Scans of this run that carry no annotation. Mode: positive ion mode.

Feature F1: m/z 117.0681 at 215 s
117.069   1.000
115.049   0.277
78.995   0.128

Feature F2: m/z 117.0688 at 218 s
117.070   1.000
115.054   0.185
78.997   0.158

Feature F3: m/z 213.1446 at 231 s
213.144   1.000
195.126   0.174
181.068   0.099
143.998   0.096
141.056   0.086
125.987   0.206
84.951   0.059

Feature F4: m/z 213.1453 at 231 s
213.145   1.000
196.075   0.048
195.120   0.120
194.955   0.086
177.985   0.052
170.905   0.056
167.007   0.042
165.071   0.050
158.926   0.050
131.931   0.038
130.927   0.046
129.105   0.044
125.982   0.052
84.962   0.058

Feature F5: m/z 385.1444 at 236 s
385.146   1.000
383.213   0.072
382.911   0.061
294.068   0.059
235.085   0.068
214.094   0.229
204.047   0.106
200.115   0.086
199.110   0.145
198.104   0.484
186.037   0.070
178.079   0.059
173.133   0.061
136.937   0.061

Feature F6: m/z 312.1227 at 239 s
312.119   1.000
271.043   0.059
240.099   0.424
234.023   0.059
225.091   0.069
223.063   0.069
222.089   0.074
213.104   0.059
212.073   0.099
188.956   0.071
178.075   0.064
169.087   0.084
117.072   0.089
82.944   0.056

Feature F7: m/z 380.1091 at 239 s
334.106   0.435
331.033   0.138
313.209   0.076
313.125   0.197
312.122   1.000
312.090   0.159
310.054   0.106
284.088   0.097
278.964   0.071
273.033   0.094
245.096   0.082
244.097   0.097
212.069   0.097
170.011   0.071

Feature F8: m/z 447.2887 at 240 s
447.290   1.000
445.282   0.098
443.176   0.118
436.146   0.105
417.674   0.105
413.104   0.108
410.375   0.150
405.211   0.154
394.138   0.167
356.900   0.091
337.209   0.091
237.891   0.137
220.958   0.091
176.940   0.101

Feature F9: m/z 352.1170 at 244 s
352.113   1.000
350.099   0.200
334.099   0.088
322.848   0.050
305.093   0.050
296.999   0.048
292.130   0.067
291.147   0.052
272.873   0.048
237.952   0.069
227.135   0.054
179.110   0.054
174.977   0.046
167.138   0.052

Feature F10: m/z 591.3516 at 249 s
517.273   0.021
491.105   0.023
280.184   0.021
279.194   0.209
278.189   1.000
233.131   0.129
218.108   0.030
212.134   0.024
205.102   0.034
204.091   0.027
191.087   0.023
91.055   0.028

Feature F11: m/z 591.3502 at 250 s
298.007   0.020
279.193   0.284
278.190   1.000
234.138   0.051
233.130   0.235
205.096   0.022
204.092   0.034
203.083   0.027
192.089   0.021
191.086   0.086
179.084   0.037
153.071   0.020
117.069   0.040

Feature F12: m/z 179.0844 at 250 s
179.084   1.000
177.063   0.076
161.111   0.106
152.056   0.091
142.955   0.103
136.919   0.076
131.077   0.112
120.051   0.073
119.049   0.200
105.068   0.115

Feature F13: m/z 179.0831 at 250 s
179.083   1.000
176.067   0.066
175.096   0.052
154.943   0.050
129.073   0.075
91.052   0.048

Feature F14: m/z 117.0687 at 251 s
117.068   1.000
115.052   0.279

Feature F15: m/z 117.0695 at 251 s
117.068   1.000
115.053   0.145

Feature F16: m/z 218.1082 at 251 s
218.105   1.000
216.095   0.268
215.083   0.098
211.862   0.083
204.079   0.098
203.084   0.283
179.075   0.075
176.935   0.079
100.994   0.091

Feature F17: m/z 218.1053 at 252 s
212.954   0.198
204.087   0.182
203.085   1.000
202.084   0.322
200.058   0.347
161.096   0.198
131.053   0.215
125.969   0.149
121.097   0.306

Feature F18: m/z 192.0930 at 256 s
190.078   0.330
189.070   1.000
178.076   0.196
174.022   0.357
165.067   0.214
152.063   0.259
146.101   0.179
142.978   0.196
131.084   0.321
130.997   0.205
119.025   0.241
92.947   0.205

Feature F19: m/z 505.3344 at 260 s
505.335   1.000
496.984   0.048
483.038   0.067
436.019   0.046
418.811   0.053
388.825   0.042
335.802   0.048
305.018   0.050
289.132   0.076
281.067   0.040
278.193   0.189
216.821   0.078
192.991   0.053
136.923   0.055

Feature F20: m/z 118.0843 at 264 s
118.086   1.000
118.065   0.224
117.069   0.318

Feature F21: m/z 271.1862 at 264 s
271.187   1.000
251.070   0.044
249.066   0.044
237.095   0.058
230.063   0.044
183.000   0.077
131.001   0.086

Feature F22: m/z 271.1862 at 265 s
271.187   1.000
251.083   0.054
248.953   0.063
215.942   0.088
213.169   0.061
203.802   0.044
173.127   0.054
119.009   0.056

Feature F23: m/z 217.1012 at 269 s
169.098   0.674
160.020   0.369
129.066   1.000

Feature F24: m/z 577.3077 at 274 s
323.099   0.061
322.153   0.066
322.106   0.084
280.201   0.084
279.197   0.232
278.187   1.000
245.090   0.087
233.132   0.191
225.045   0.077
204.094   0.064
193.015   0.061
179.082   0.091
155.088   0.064
106.903   0.059

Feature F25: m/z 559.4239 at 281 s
543.406   0.325
541.392   1.000
526.552   0.199
427.927   0.219
421.719   0.205
384.903   0.205
321.113   0.166
311.804   0.172
291.212   0.411
176.135   0.258
175.131   0.212
172.137   0.265
117.088   0.384
90.976   0.205

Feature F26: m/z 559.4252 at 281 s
542.415   0.383
541.395   1.000
407.299   0.342
395.114   0.242
386.850   0.267
351.002   0.275
349.198   0.292
309.202   0.283
291.215   0.367
233.167   0.308
180.974   0.358
175.134   0.817
173.111   0.350
117.091   0.867

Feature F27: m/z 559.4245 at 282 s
559.417   0.393
542.019   0.308
541.394   0.400
525.032   0.262
492.872   0.246
468.966   0.254
383.024   0.215
348.754   0.215
272.978   0.254
268.831   0.269
175.129   0.592
117.091   1.000
115.078   0.223
99.082   0.269

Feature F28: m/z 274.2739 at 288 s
274.271   1.000
256.266   0.045
253.001   0.066
250.936   0.047
248.024   0.083
231.871   0.055
223.131   0.045
218.117   0.062
215.103   0.053
211.093   0.040
186.917   0.060
174.871   0.055
88.076   0.051

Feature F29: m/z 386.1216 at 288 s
362.999   0.129
338.075   0.180
333.057   0.180
329.060   0.146
296.975   0.146
293.093   0.197
293.067   0.214
277.125   0.180
231.125   0.281
229.106   1.000
215.089   0.146
158.071   0.152
156.019   0.163
127.073   0.140

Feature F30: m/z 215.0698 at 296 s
215.070   1.000
213.121   0.167
212.999   0.161
212.105   0.286
206.055   0.196
204.067   0.476
200.042   0.214
190.043   0.333
184.109   0.530
172.953   0.202
168.079   0.310
160.000   0.155
125.963   0.155
113.961   0.202

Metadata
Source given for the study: Homo sapiens
Acquired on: maXis
Study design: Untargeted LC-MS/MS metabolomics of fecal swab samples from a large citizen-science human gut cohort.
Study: AmericanGut3K dataset
Accession: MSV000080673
